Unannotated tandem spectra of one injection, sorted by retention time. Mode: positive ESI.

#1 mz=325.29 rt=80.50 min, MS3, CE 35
123.046/5 145.002/7 163.030/5 171.049/3
183.096/17 184.141/3 211.193/12 225.250/11
243.043/6 247.214/21 307.319/100

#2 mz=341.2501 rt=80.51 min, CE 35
247.227/3 323.263/100

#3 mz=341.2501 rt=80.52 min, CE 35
307.328/6 325.302/100

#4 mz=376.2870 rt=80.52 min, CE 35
143.179/4 146.866/5 155.147/3 164.990/4
169.104/9 174.970/10 178.904/4 188.894/4
197.057/5 202.957/7 209.194/4 212.844/12
219.138/4 235.273/4 249.284/6 251.294/3
268.260/10 278.260/6 281.264/6 291.339/3
299.286/9 309.101/4 325.089/8 325.970/13
327.135/10 335.352/4 340.844/79 345.140/7
354.861/8 358.152/54 359.057/100

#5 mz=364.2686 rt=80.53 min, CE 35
119.008/15 130.964/5 132.919/8 136.986/5
146.999/5 152.903/5 173.172/9 178.964/5
193.055/4 200.949/5 211.198/5 217.073/10
222.201/15 223.202/7 229.150/6 232.969/6
235.077/6 263.313/6 274.097/14 277.193/28
283.139/5 285.184/6 287.240/9 295.003/16
305.213/60 312.757/9 314.371/6 315.040/7
318.103/13 327.408/7 329.294/8 333.373/5
342.941/8 346.191/87 347.100/100 349.107/9

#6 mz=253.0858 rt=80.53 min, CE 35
80.964/7 102.980/4 113.008/7 115.153/14
120.958/7 123.058/13 124.918/7 129.102/12
134.864/5 140.988/8 147.017/11 151.101/100
151.992/23 158.958/9 161.107/14 169.136/13
171.073/4 177.120/9 178.049/7 182.186/20
183.963/5 189.125/5 191.059/13 193.057/10
195.249/16 197.096/36 199.043/14 211.142/40
216.226/5 217.088/67 223.019/5 224.078/11
225.126/55 238.004/35 243.267/6

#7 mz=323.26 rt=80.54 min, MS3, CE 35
95.190/6 119.088/7 121.054/10 124.754/4
130.947/4 135.127/4 140.884/8 142.987/5
145.055/5 149.090/16 155.023/16 159.141/6
161.233/11 163.045/8 166.973/6 168.990/26
171.122/9 177.259/7 181.100/7 183.041/28
197.136/12 203.151/7 205.202/7 209.198/8
227.011/4 245.345/31 247.185/35 249.111/7
253.169/6 267.261/10 277.358/5 281.192/25
287.306/11 295.392/4 305.259/100 307.320/5

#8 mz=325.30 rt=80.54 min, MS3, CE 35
129.074/4 135.010/5 148.927/4 154.970/3
169.031/6 171.036/10 175.145/6 182.205/3
183.051/6 185.163/9 199.251/7 211.202/8
239.338/11 247.275/26 278.560/4 283.326/3
289.301/13 307.249/100

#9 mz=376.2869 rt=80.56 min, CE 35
115.119/7 122.848/9 131.025/6 179.028/3
181.066/3 192.872/7 194.867/5 196.973/6
200.855/4 223.245/14 251.172/6 253.251/19
255.165/9 260.972/7 270.032/12 284.853/9
286.266/14 304.100/6 316.318/17 327.068/36
330.117/5 330.929/9 335.229/17 340.344/13
341.294/95 345.080/17 353.795/5 358.119/63
359.009/100

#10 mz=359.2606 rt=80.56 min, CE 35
251.277/21 265.331/10 323.297/6 341.225/100

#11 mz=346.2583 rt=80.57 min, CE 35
107.040/8 112.901/4 134.067/6 137.071/7
141.096/6 148.051/6 155.010/14 156.874/11
165.106/20 169.078/7 179.205/12 183.112/5
191.091/9 193.222/10 194.847/6 197.026/7
199.232/14 212.879/15 221.015/5 233.138/9
235.201/12 241.264/6 251.104/29 257.300/6
261.298/6 269.191/7 275.246/23 279.248/29
297.173/19 310.115/23 311.125/13 312.276/8
315.070/44 326.967/32 328.220/100 328.936/42

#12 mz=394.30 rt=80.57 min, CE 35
125.088/5 148.876/16 149.972/17 222.102/10
224.281/10 227.035/20 235.989/3 237.902/17
241.104/10 257.017/9 265.954/6 274.047/12
288.784/23 293.229/5 295.065/48 298.184/11
301.723/8 309.161/20 311.278/13 323.280/27
349.171/8 353.130/5 362.901/8 376.255/22
377.288/100 390.046/15

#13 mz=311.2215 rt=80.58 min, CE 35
208.832/3 265.097/4 275.228/16 293.159/100

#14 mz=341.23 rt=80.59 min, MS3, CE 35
121.091/3 131.511/15 146.992/4 149.208/8
153.060/3 156.904/5 158.880/7 165.054/4
169.139/6 173.015/11 185.333/3 187.133/7
192.941/3 195.027/5 203.052/3 211.016/5
215.286/3 233.204/13 234.601/4 247.257/13
251.220/21 255.212/5 299.473/4 305.497/8
321.306/6 323.349/100

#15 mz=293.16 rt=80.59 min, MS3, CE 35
96.760/5 151.131/12 152.885/13 161.232/9
166.686/8 168.901/4 177.003/6 179.094/4
189.076/4 197.022/14 201.290/3 208.945/5
217.333/18 221.228/7 229.125/5 233.042/5
235.190/65 239.146/4 249.538/6 251.100/29
265.241/5 275.161/100

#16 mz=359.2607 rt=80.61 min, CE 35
251.247/16 265.180/11 323.280/4 341.230/100

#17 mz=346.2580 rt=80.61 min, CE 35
136.988/15 137.886/10 138.897/25 151.003/5
156.969/6 189.155/20 192.229/5 193.130/15
207.059/6 209.212/14 225.138/33 239.791/6
248.223/5 271.313/14 275.191/27 284.097/13
293.148/42 297.129/15 307.921/5 309.961/12
311.008/51 315.163/11 327.104/4 328.318/100
329.060/26

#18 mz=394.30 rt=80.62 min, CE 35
151.923/22 153.117/19 156.972/16 197.198/13
210.089/5 210.804/4 230.878/11 235.260/20
251.235/12 257.123/3 266.921/14 270.930/24
277.245/13 285.108/6 301.945/4 311.116/5
327.221/8 341.331/56 344.744/28 353.290/20
357.991/30 359.176/9 363.039/58 377.346/100

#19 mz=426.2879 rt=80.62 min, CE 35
251.004/15 279.272/5 283.214/17 285.234/3
287.725/3 308.012/3 310.875/8 313.914/5
316.171/6 320.226/6 328.119/4 339.377/14
367.951/9 372.819/16 383.270/4 390.733/18
395.298/5 396.395/4 408.158/100 409.440/27
410.145/4

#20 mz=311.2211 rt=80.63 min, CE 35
168.999/3 227.155/4 253.045/4 275.135/16
293.169/100

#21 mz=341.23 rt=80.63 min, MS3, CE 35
118.872/6 159.112/21 191.139/5 295.362/7
313.433/3 323.352/100

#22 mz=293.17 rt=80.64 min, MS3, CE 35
94.795/4 98.888/3 147.194/4 150.742/4
153.000/10 154.864/15 169.216/9 183.207/6
197.192/8 209.143/8 219.440/4 221.105/5
223.367/3 229.234/6 233.304/11 235.305/10
237.457/3 247.198/4 249.111/4 251.087/14
257.379/9 261.469/5 265.368/11 275.289/100

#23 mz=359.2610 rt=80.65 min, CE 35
251.262/18 265.287/8 323.370/6 341.229/100

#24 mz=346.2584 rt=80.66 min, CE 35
132.929/14 141.061/8 150.925/7 153.160/11
179.228/19 182.912/13 193.194/21 197.158/11
202.947/6 205.228/6 208.851/9 211.088/19
221.177/18 226.163/6 229.142/7 236.880/25
239.229/4 242.046/5 245.159/18 250.252/5
251.292/10 253.165/15 267.800/15 275.217/39
279.184/29 284.233/4 285.249/8 286.243/5
293.252/43 297.174/71 305.205/14 310.130/28
311.202/23 326.955/31 328.295/100 329.190/74

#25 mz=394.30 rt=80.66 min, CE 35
157.196/7 172.978/3 253.254/5 257.307/8
285.141/10 290.047/5 291.223/13 309.246/9
323.216/5 327.205/4 328.145/5 332.375/4
334.073/5 335.909/7 339.057/10 341.422/42
345.114/13 348.967/5 352.802/25 358.976/17
363.111/20 367.247/4 376.379/100 377.398/30

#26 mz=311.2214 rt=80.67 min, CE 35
180.852/3 182.999/4 199.160/3 211.124/5
225.102/4 253.109/9 265.274/4 275.258/14
293.178/100

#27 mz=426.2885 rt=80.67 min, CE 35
120.857/9 189.125/7 193.044/7 194.980/9
270.268/4 292.139/10 301.016/7 319.157/5
340.232/4 354.035/5 359.133/8 382.317/13
388.988/4 389.964/18 390.663/17 408.193/100
409.176/13

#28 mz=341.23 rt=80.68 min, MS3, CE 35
108.937/6 120.970/10 130.828/4 134.926/3
149.055/6 159.052/7 164.978/4 173.201/4
177.101/6 200.884/3 219.224/3 233.393/24
247.095/9 251.159/25 295.337/5 323.240/100

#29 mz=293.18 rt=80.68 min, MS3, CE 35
98.964/13 113.328/5 125.105/15 141.158/13
145.049/8 146.907/17 163.060/13 176.954/8
197.152/4 201.094/10 222.966/5 235.330/15
251.247/64 257.357/20 275.123/100

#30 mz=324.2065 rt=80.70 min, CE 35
268.160/100

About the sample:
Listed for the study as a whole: food metagenome, blank sample
Mass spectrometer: LTQ-FT (Thermo Fisher Scientific)
Sample: organism: food metagenome; food: Yogurt
Dataset: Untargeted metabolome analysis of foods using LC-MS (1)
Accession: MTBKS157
